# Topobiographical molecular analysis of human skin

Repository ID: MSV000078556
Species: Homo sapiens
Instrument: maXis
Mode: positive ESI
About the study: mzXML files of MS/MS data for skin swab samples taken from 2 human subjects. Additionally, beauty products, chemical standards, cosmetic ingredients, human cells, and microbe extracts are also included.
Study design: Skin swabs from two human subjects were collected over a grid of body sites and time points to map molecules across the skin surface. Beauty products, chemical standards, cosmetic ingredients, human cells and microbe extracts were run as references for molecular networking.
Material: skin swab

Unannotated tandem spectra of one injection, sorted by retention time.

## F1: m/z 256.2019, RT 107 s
     peak_mz       height
     98.1008            6
    105.0325           13
    109.1015            6
    110.0693            8
    114.0511            7
    130.0684            8
    133.0817            6
    145.0184            8
    150.0607            8
    163.0750            7
    185.1517            7
    195.0494            8
    201.1862            6
    201.7958           10
    209.1943            6
    213.0334            7
    213.9281            7
    219.2121            7
    221.1858            6
    226.0616            7
    233.1198            8
    235.0727            7
    237.1562            7
    237.2113            6
    238.2229            7
    239.1167            6
    239.1487          100
    240.1631            7
    240.2401            9
    241.1543            6
    254.1378            4

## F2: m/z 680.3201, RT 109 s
     peak_mz       height
    105.0305            4
    110.0748           10
    110.0985            4
    111.1021            4
    132.9136            4
    136.0701            3
    136.0886            4
    141.0949            4
    152.0767            4
    220.0990            4
    257.1275            4
    267.0958            4
    332.1348            4
    337.1034           66
    338.1035           19
    339.1050            6
    339.9780            4
    365.1347          100
    365.1920            4
    366.1376           35
    367.1421            8
    371.0588            5
    456.5302            3
    476.2108            5
    510.2132            4
    519.0442            3
    547.1305            4
    551.3286            4
    559.5895            4
    565.1625            4
    623.3333            4
    626.5241            3
    634.5618            4
    672.3603            5
    678.0068            3
    678.3051            4

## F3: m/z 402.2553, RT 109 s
     peak_mz       height
     93.0458           19
     95.0587           17
    110.0694          100
    112.0851           20
    142.0530           15
    157.1344           19
    159.0718           16
    163.0711           20
    164.1173           28
    173.1283           19
    174.0897           15
    178.1105           16
    202.8903           21
    203.0886           19
    209.1396           78
    225.1151           19
    233.0682           16
    237.1320           56
    241.1470           21
    242.0896           17
    243.0867           19
    255.1484           18
    267.0503           16
    268.0877           21
    275.0828           17
    280.1411           15
    321.1435           20
    334.0943           17
    335.1526           19
    384.1709           16
    384.1982           19
    392.9731           17
    396.8609           17
    399.1535           15
    399.8926           17
    400.7161           15

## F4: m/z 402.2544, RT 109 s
     peak_mz       height
     93.0478           11
     95.0611            7
    105.0326            6
    110.0716           70
    111.0767            6
    120.0803            6
    121.0430            7
    123.0439            6
    138.0654           16
    163.0737            6
    164.0679            6
    164.1167           10
    166.0629            5
    167.0841            6
    185.1302            9
    191.0716            6
    193.1162            6
    199.1835            7
    205.0825            6
    208.1088            5
    209.1388           66
    210.1431           10
    223.0687            6
    227.1721            5
    237.1344          100
    238.1375           26
    255.1400            7
    268.0650            7
    272.1002            6
    279.2235            5
    366.1768            7
    383.8204            7
    384.2138            7
    389.8776            7
    399.3144            8
    400.3205            6

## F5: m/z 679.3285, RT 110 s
     peak_mz       height
    110.0714            5
    337.1042           63
    338.1064            6
    339.1135            3
    365.1356          100
    366.1396           20
    367.1453            4

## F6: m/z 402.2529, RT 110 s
     peak_mz       height
     93.0420            3
    110.0723           31
    111.0771            3
    122.0271            4
    127.0456            3
    133.0558            3
    138.0680            5
    139.0783            4
    144.9826            3
    145.0831            3
    149.0541            3
    163.0824            3
    164.0755            3
    164.1189           11
    166.0808            5
    181.1642            4
    191.1293            4
    192.1118            3
    194.1260            4
    209.1392           36
    210.1416            5
    217.0393            3
    221.1385            4
    223.0734            3
    237.1333          100
    238.1363           15
    255.1443            7
    265.1539            5
    287.1257            3
    303.0567            3
    309.6825            3
    321.1506            3
    337.1211            4
    357.2080            3
    397.8597            4
    399.2727            5

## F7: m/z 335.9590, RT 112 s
     peak_mz       height
    110.0710           42
    129.1008           24
    146.0597           45
    149.0573           41
    150.0670           23
    154.0494           24
    157.1021           26
    159.1145           26
    191.1086           25
    194.9718           26
    208.1289           25
    212.0972           28
    225.1688           23
    236.0697           24
    242.1268           26
    252.1393           30
    256.2675           23
    269.1435           27
    280.1363           23
    280.1778           24
    281.8976           27
    282.1547           25
    289.0898           23
    298.1413           28
    308.1764           24
    317.1726           30
    319.2793           25
    321.8316           26
    323.8392           27
    327.1787           26
    331.6768          100
    331.9228           27
    334.0981           23

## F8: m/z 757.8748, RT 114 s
     peak_mz       height
    136.0718           73
    145.0592           69
    244.1015           47
    259.1072           93
    282.1180           69
    297.1157           49
    316.1218           64
    320.1218           71
    365.1365           51
    379.1483           51
    384.7129           49
    400.1393           75
    404.1606           73
    423.1693           58
    462.6936           51
    476.7838           49
    480.1874           71
    485.1707           45
    513.5825           45
    530.1994           76
    567.2253           71
    573.1119           45
    593.6205           45
    603.2163           47
    603.3433           45
    624.2454          100
    640.3346           49
    649.5542           55
    657.6053           47
    664.2602           51
    685.4510           47
    691.2911           56
    712.5307           55
    748.1649           49
    748.3042           85
    755.4612           56

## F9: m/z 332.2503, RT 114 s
     peak_mz       height
    105.0347           27
    113.1125            6
    137.0575            6
    149.0274            8
    149.0609          100
    150.0652           21
    151.0951            6
    157.0672            9
    157.1295            7
    171.0106            7
    187.0259            6
    188.0806            9
    197.1089            7
    198.0179            6
    199.1133            7
    199.1806           69
    200.1806           10
    200.9861            8
    201.1244            7
    202.0841            8
    219.0974            7
    219.1350           14
    220.1463            6
    227.1761           30
    228.1760           11
    231.1025            7
    231.1267            8
    232.1374            6
    254.0825            6
    259.0728            7
    260.2004            6
    314.2032           11

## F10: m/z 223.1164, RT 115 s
     peak_mz       height
    105.0371           43
    105.0733           38
    106.9854           34
    107.0697           38
    111.9651           33
    119.0607           40
    141.9584          100
    149.0032           34
    156.9886           43
    159.9763           36
    161.1078           48
    161.9712           41
    165.0598           31
    167.1073           34
    170.0617           34
    179.1043           40
    183.0154           45
    193.0693           34
    198.1410           41
    203.1255           36
    207.0947           64
    207.1262           36
    207.9941           40
    221.0782           29

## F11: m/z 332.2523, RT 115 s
     peak_mz       height
    105.0338           40
    106.0506           16
    110.0700           10
    111.0561            9
    128.0538            7
    133.9448            7
    149.0604          100
    150.0620           17
    151.1049            8
    157.1046            7
    159.1220            9
    173.8406           10
    174.1396            7
    177.0719           10
    197.0176            9
    199.1798           25
    201.1046            9
    201.1299            8
    206.1031            9
    219.1310           15
    220.0726            7
    227.1712           31
    243.1240            8
    245.0903            7
    265.1595           11
    266.0700            8
    271.1696            8
    277.1675            8
    278.1017            9
    285.1818            9
    291.0843            8
    296.8074           11
    310.9714            8
    314.1715            8
    317.0558            8
    317.2151            9

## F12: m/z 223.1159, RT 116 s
     peak_mz       height
     85.1122           70
     95.0491           70
    109.0704           93
    109.1036           85
    115.0513           70
    116.0703           89
    117.0023           85
    121.0999           78
    129.0999           96
    139.0502           85
    141.9620           81
    144.0839           70
    153.0541           96
    161.1070           74
    161.9965           78
    162.0623          100
    163.1042           81
    172.9531           78
    175.0038           93
    179.1202           81
    184.9760           70
    191.0112           74
    194.0872           70
    197.0316          100
    207.0604           78
    207.1090           52
    207.1376           70
    214.1304           85

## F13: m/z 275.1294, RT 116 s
     peak_mz       height
    108.0492            9
    111.0769           14
    115.0556           15
    118.0663            9
    119.0585           12
    128.0607           31
    129.0686           29
    130.0644           11
    137.0587           13
    138.0602            9
    140.0483           11
    144.0791           13
    145.0784            9
    147.0800            9
    155.0713            9
    156.0799           30
    159.0899           20
    160.0967            9
    164.0832           12
    166.0783            9
    168.0793           16
    173.1153            9
    184.0732           10
    185.1080           16
    188.0669           25
    194.0623            9
    197.1655           11
    202.0860          100
    203.0897           24
    205.0939           10
    213.1351           10
    229.0949           13
    240.1226            9
    241.1255           10
    251.1564            9
    258.0710           28

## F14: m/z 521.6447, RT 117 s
     peak_mz       height
    129.1019           22
    155.1198           27
    193.0812           25
    197.0931           26
    202.0823           27
    226.1563           59
    241.0175           22
    244.1643           27
    295.1588           18
    310.1131           20
    337.1040           51
    349.1824           76
    375.6881           27
    378.6938           29
    379.6938           27
    384.0192           18
    404.1973           41
    407.1977           27
    408.1971           27
    426.2475           24
    441.7262           18
    442.1972           22
    450.7221           25
    455.3885           20
    458.2585           20
    462.2654           20
    467.2467           24
    479.2262           39
    481.9684           19
    484.5252           20
    491.6893           18
    507.7378           25
    515.5927          100
    515.9245           50
    516.2553           32
    520.1230           25

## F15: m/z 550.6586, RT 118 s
     peak_mz       height
    159.0870           56
    193.0815           74
    202.0822           54
    227.1110           70
    278.7753           56
    286.1453           61
    291.0856           63
    301.1597           72
    310.1061           54
    328.1279           91
    332.1586           63
    337.1021           52
    349.1823           57
    365.1431           56
    367.1538           54
    375.6932           50
    422.2046           65
    422.7028           72
    460.7372           56
    462.2670          100
    477.0488           57
    514.2457           82
    519.2891           52
    531.2655           56
    538.8935           56
    544.5998           87
    544.9387           76
    545.6046           52
    548.9855           56

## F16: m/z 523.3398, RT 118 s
     peak_mz       height
    101.1069           57
    108.0533           46
    110.0735           39
    129.0998           69
    141.1044           41
    226.1186           39
    226.1536           95
    227.1123           54
    227.1572           44
    231.1056           41
    265.1305           41
    269.1436           39
    275.1423           43
    337.1001           89
    365.1394           44
    373.0570           39
    376.1933           41
    376.6964           39
    378.6897           75
    385.1850           49
    398.1924           41
    406.9289           43
    407.2058           79
    408.6943           39
    415.3178           43
    422.6798           41
    428.2119           43
    441.2194           44
    441.7158          100
    446.7156           48
    450.7112           89
    486.2466           46
    498.5064           39
    515.5919           77
    516.2631           49
    516.9132           39

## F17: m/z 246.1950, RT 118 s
     peak_mz       height
     85.0302            4
     97.9473            3
    103.0594            4
    103.0775            5
    103.0917            4
    105.0693            4
    106.0529            4
    112.0851            4
    124.9723            4
    129.1041            8
    130.1048            4
    130.1570            4
    131.0895            4
    136.9273            3
    141.1257            4
    144.1015           19
    147.1129            4
    148.0485            3
    151.0536            5
    169.0846            4
    187.0001            5
    187.0968          100
    188.1024           11
    190.0480            3
    192.0320            5
    201.0359            5
    203.1341            4
    215.0755            4
    216.0680            5
    217.0636            4
    219.1857            4
    222.0709            4
    228.0300            4
    241.9104            5
    244.1314           11
    244.1761            4

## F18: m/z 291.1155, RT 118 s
     peak_mz       height
    105.0720            3
    111.0446            3
    119.0483            6
    123.0441           43
    124.0479            5
    139.0388          100
    140.0428            7
    147.0435           19
    148.0522            4
    151.0400            4
    161.0605            4
    165.0543           19
    181.0509            4
    203.0691            6
    207.0664           29
    208.0710            5
    215.1280            3
    231.0645            4
    243.1244            3
    249.0767            8
    250.0743            3
    268.1753            3
    273.0760            5
    289.1265            6

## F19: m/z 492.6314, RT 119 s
     peak_mz       height
     99.0549           28
    129.1032           36
    139.0396           55
    145.0599           35
    175.1170           33
    201.1187           34
    212.1059           37
    259.0921           35
    271.1009           31
    272.1757           31
    281.0906           27
    289.1192           30
    289.1585           29
    290.1151           30
    291.0888           37
    317.1697           55
    317.6736           34
    337.1074           35
    339.1539           28
    366.1680           28
    374.2160           37
    378.6885           39
    388.1935           27
    408.2065           40
    408.7110           42
    422.2068          100
    422.7133           44
    423.2018           31
    432.2590           29
    450.7148           56
    473.6548           29
    486.5750           75
    486.9096           65
    487.2443           36
    489.2760           59
    490.2865           32

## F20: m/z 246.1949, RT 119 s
     peak_mz       height
    129.1031           15
    132.1025           10
    133.0627            4
    140.0601            3
    144.1002            6
    170.0604            5
    174.0305            4
    187.0968          100
    188.0995           20
    199.1799            5
    201.1230            6
    244.1324            4

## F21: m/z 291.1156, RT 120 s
     peak_mz       height
    115.0508            5
    119.0494            7
    123.0440           49
    124.0473            4
    127.0393            3
    139.0389          100
    140.0422            8
    147.0447           17
    151.0389            7
    163.0425            6
    165.0546           22
    166.0560            4
    207.0667           14
    208.0663            4
    249.0732            7
    250.0673            3
    273.0733            8

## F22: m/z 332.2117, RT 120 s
     peak_mz       height
     91.0622            7
    103.0533            7
    105.0342           24
    106.0377            8
    116.0750            6
    120.0784            8
    122.0667            7
    129.0659            7
    131.0704           12
    136.0747            7
    149.0599          100
    150.0621           23
    170.0448            8
    171.0808            7
    171.0979            7
    185.0869            7
    188.1205            7
    191.0029            7
    196.9897            7
    216.0942            7
    251.1217            7
    272.0706            9
    278.0818            8
    285.0240            7
    298.1369            8
    299.1446            8
    300.0909            7
    303.7008           10
    313.1826           12
    315.1206           20
    316.1281            9
    317.1690            8
    322.8596            8
    327.1627            7
    330.1992           21
    330.6654            8

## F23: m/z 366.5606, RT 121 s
     peak_mz       height
    102.0506           37
    105.9739           24
    110.0700           99
    111.0770           28
    114.9340           25
    120.0817           39
    126.0599           42
    153.0663           24
    154.0977           24
    181.0571           33
    186.1232           32
    201.0903           35
    237.1378           25
    240.1323           38
    243.1425           29
    252.1333           61
    270.1498           40
    280.1235           38
    294.8171           23
    298.1386           48
    306.1570           47
    324.1718           23
    327.6606           29
    335.2472           26
    346.1830           23
    360.8567          100
    363.8254           25
    364.8880           24

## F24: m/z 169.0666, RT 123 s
     peak_mz       height
     93.0707            4
     94.0399            4
     98.0351            6
    107.0847            5
    109.0276           22
    109.0661            3
    110.0355            6
    111.0078           12
    111.0770            6
    112.0451            9
    113.0618            3
    115.0534            3
    121.0846            4
    123.0755            7
    125.0599           19
    126.0315           24
    127.0396            5
    130.0062            5
    131.0863            4
    136.0400            4
    138.0398            4
    139.0745            5
    139.9823            5
    140.0460            6
    140.0719            5
    141.0550          100
    142.0588           17
    146.0474            5
    150.0656            4
    151.0394           12
    151.0768            6
    152.0841            4
    152.1026            6
    152.1454            4
    154.0234            6
    167.1227            4

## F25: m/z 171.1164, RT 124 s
     peak_mz       height
    108.0264            8
    109.0288           47
    109.0651            8
    109.0953            9
    111.0066           21
    111.0791            8
    112.0619            8
    115.0534            9
    120.0585            8
    123.0814            8
    124.0160            8
    125.0651           12
    126.0307           44
    126.0582            9
    126.0905            8
    127.0366            7
    127.0770            9
    129.1450            7
    130.9771            8
    137.0389            8
    137.0622            9
    141.0562           70
    142.0246           11
    142.0570           14
    142.9977            9
    146.0426            8
    148.0436            8
    150.0680            8
    151.0194            8
    152.1037            8
    152.9483            8
    153.0910            8
    154.0253            8
    168.0724            9
    169.0497          100
    169.1089           19

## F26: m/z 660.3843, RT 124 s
     peak_mz       height
    115.0496           46
    132.0989           43
    136.0631           44
    139.1017           44
    184.0735           82
    230.0972           46
    264.1730           41
    297.1586           64
    312.0487           44
    337.1284           41
    343.0976           41
    349.1908           54
    365.1360          100
    371.2006           54
    382.1446           54
    423.2030           57
    439.1503           39
    483.1955           44
    495.2286           48
    499.1230           56
    502.6743           41
    508.7638           44
    521.1935           43
    533.9202           43
    547.9494           51
    549.2986           54
    558.2877           44
    560.7190           41
    570.7631           51
    577.2556           41
    595.7490           43
    596.6083           43
    603.6852           43
    645.9767           46
    652.7047           48
    657.5339           49

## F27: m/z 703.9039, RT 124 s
     peak_mz       height
    130.0617            6
    136.0747           13
    163.0768            6
    172.0679            6
    193.0831            7
    202.0841            6
    212.1030            6
    226.1066            6
    241.0854            5
    310.1292            6
    346.1415            5
    360.2092            8
    362.1437            8
    365.1364          100
    366.1390           11
    366.1806            6
    367.1460            7
    381.1025            7
    420.1370            6
    446.2155            6
    477.1963            6
    481.7675            5
    525.3057            5
    526.2667            5
    529.5877            6
    541.1711            9
    546.2403            6
    568.7557            6
    572.2841            6
    589.2496            6
    612.2247            8
    617.5739            8
    618.5970            6
    622.6337            6
    664.5267            6
    666.3577            5

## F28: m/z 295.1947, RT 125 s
     peak_mz       height
     91.0549           15
     95.0627            5
    106.0498            5
    107.0512            9
    110.0718            4
    112.0451            5
    117.0732            4
    117.0894            5
    120.0564           10
    127.0367            5
    131.1033            5
    132.1014            5
    135.0446            5
    135.1140            5
    136.0761          100
    137.0811           12
    149.1173           11
    150.0786            5
    151.0854            5
    168.0751            4
    215.2067            5
    216.0972            5
    222.0769           10
    225.0929            5
    225.1719            5
    230.1123            6
    251.1060            5
    255.1104            5
    257.2456           11
    260.1268            5
    267.1349            8
    275.0961            6
    275.2479            5
    277.1177            5
    278.1371           10
    278.9811            5

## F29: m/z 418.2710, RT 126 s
     peak_mz       height
    106.0497          100
    129.1015           71
    153.1156           33
    171.1117           30
    173.1304           59
    180.1132           31
    198.1239           29
    201.1179           22
    203.1340           19
    216.1346           29
    219.1351           56
    233.0865           19
    255.1390           27
    266.1869           19
    273.1561           26
    303.1626           20
    306.1603           30
    312.1638           32
    348.1973           28
    351.7057           38
    356.7001           63
    357.2039           34
    361.2069           22
    362.2044           19
    365.7082           76
    366.2086           44
    370.1672           24
    370.2399           22
    399.2035           25
    400.2088           21
    409.2244           29
    409.7264           36
    410.2099           28
    413.9171           20
    415.7028           20
    416.1683           27

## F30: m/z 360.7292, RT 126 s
     peak_mz       height
    102.0025           10
    102.0521           10
    105.0338           54
    110.0707           22
    127.0949           11
    129.0976           10
    163.0751          100
    164.0789           41
    167.0688           32
    168.0751           10
    171.1043           11
    181.0520           15
    225.0853           10
    233.0107           12
    265.1143           11
    271.1522           14
    285.1120           24
    286.1573           17
    287.6819           18
    313.8425           10
    333.1331           11
    345.9577           10
    353.6735           10
    356.1902           23
    356.4365           20
    356.6888           11
    356.9299           10
    358.1983           37
    358.8183           12
    359.1014           14

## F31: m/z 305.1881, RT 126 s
     peak_mz       height
    122.0355           12
    137.0604          100
    138.0651           15
    152.0611           10
    153.0670            7
    153.1083            4
    160.0589            4
    181.0640            7
    194.0679            4
    214.1008            6
    225.0526            4
    241.0824            5
    242.0888            5
    250.0423            5
    253.0873            6
    267.1687            7
    268.1660            4
    273.1112            5
    285.2759            5
    289.1677            4

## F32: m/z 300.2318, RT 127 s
     peak_mz       height
     89.0602            3
    122.0351           12
    133.0863           50
    137.0602           52
    177.1123           20
    195.1221           12
    196.0658            3
    196.1351            3
    197.1232            3
    221.1396            5
    239.1502            7
    241.0330            3
    241.0856            7
    273.1229            5
    283.1748          100
    284.1788           24
    295.0871            3

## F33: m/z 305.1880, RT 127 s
     peak_mz       height
     94.0416           10
    122.0370            8
    129.1012           10
    137.0605          100
    138.0623           20
    149.1310            4
    152.0598            5
    155.1249            8
    209.0691            4
    214.0913            4
    273.1137            7
    274.1235            5
    285.1037            4
    285.2844            4

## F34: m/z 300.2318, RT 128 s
     peak_mz       height
     94.0420            7
    100.8552            5
    122.0365           24
    133.0854           49
    134.0899            6
    137.0602          100
    152.0607            6
    155.0877            6
    157.1348            8
    166.0605            5
    167.1460            5
    169.0680            7
    177.1103           26
    185.1304            5
    193.0805            6
    194.0994            5
    195.1224           11
    196.1425            7
    197.1255            5
    205.0856            5
    209.0709            6
    221.1368            8
    222.1333            6
    239.1517           15
    239.2370            5
    243.1087            7
    248.0470            7
    253.0829            5
    254.1588            6
    257.2495            6
    273.1082            8
    283.1740           83
    284.1794            8
    284.9169            5
    292.6776            6
    298.3064            5

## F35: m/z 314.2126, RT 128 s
     peak_mz       height
     95.0511            4
     97.9631            5
    105.0339           26
    106.0396            5
    115.0535            4
    121.0825            5
    127.0928            4
    131.0695            7
    137.0600            5
    139.0503            6
    147.0641            4
    149.0597          100
    149.0862            5
    150.0659            8
    163.0967            4
    175.1010            6
    177.0536            4
    177.1133            8
    179.0007            4
    191.0922            7
    201.1230            4
    210.1619            5
    223.1093            4
    243.0157            5
    269.1536            4
    272.1726            4
    278.1418            4
    281.0907            4
    282.8434            4
    283.1846            4
    284.0987            4
    293.0281            4
    297.1540           11
    309.0709            4

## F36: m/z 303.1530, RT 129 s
     peak_mz       height
     94.0424            6
    122.0365           13
    137.0596          100
    138.0621           13
    149.0596            3
    152.0619           10
    153.0689            4
    241.0861            5
    273.1133            5

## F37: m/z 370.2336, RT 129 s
     peak_mz       height
     98.9752           44
    105.0335           44
    110.0688          100
    114.0406           50
    134.0439           44
    137.0602           42
    138.0627           46
    146.9957           50
    150.0974           40
    155.0704           40
    171.0982           40
    172.0967           40
    173.1337           46
    183.0559           46
    191.1102           46
    223.0944           52
    240.1357           50
    254.1492           42
    256.1627           42
    270.0676           50
    294.1590           42
    294.1897           40
    301.1874           40
    319.1375           58
    324.1937           56
    326.2029           68
    352.1884           48
    353.1392           58
    357.0844           44
    361.6788           54
    367.2202           52
    368.6541           44

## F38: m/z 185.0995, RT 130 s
     peak_mz       height
     95.0134           12
     97.0287            3
     97.9687           14
     97.9887            3
     99.0464            3
    109.0313            5
    110.0345            7
    111.0448            9
    111.9652            4
    117.9829            3
    121.1021            3
    125.0279            3
    125.0595           32
    125.9924            5
    126.0647            6
    127.0412            4
    132.1059            4
    135.0771            3
    140.0508            4
    141.0572            4
    141.0844            4
    151.0439            3
    153.0551          100
    154.0618           45
    155.0695            9
    166.0040            3
    167.0405            3
    167.0637            4
    168.0351            4
    169.0454            3
    170.0603            8
    171.1018            4
    177.0588            3
    181.9493            4
    183.0935            3

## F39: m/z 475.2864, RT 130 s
     peak_mz       height
    102.0587            9
    110.0256            6
    110.0715            6
    136.0456            6
    139.0532            6
    141.1070            6
    159.0770            6
    181.0621            7
    181.0894            7
    189.1255           14
    193.0114            6
    201.1217           46
    227.1093            6
    229.1176          100
    230.1200            9
    245.0717            8
    247.1284           85
    248.1301           14
    257.1608            9
    281.1042            6
    285.1551           11
    303.1631            7
    307.0712            6
    327.2004            6
    344.1467           50
    345.1515           14
    358.1606            6
    362.1544            6
    376.1714           16
    377.1815            9
    398.2361            9
    399.2401            9
    457.2320            7
    460.8910            6
    473.2714           18
    473.6982            6

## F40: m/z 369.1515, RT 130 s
     peak_mz       height
    110.9870           22
    120.0809           26
    156.0722           24
    165.0570           22
    170.0605           27
    171.0966           20
    185.0464           25
    185.0830           22
    185.1279           28
    204.0845           22
    209.0910           24
    223.1092           23
    230.0038           21
    231.0362           28
    231.0936           25
    234.1319           27
    239.0677           24
    267.2617           22
    268.9774           24
    274.0684           26
    289.1075           21
    291.0404           22
    301.2219           24
    314.0645           20
    324.1965           24
    335.1238           20
    350.1454           23
    351.0798           23
    353.0869           20
    355.1596           28
    366.1380           17
    367.1509          100
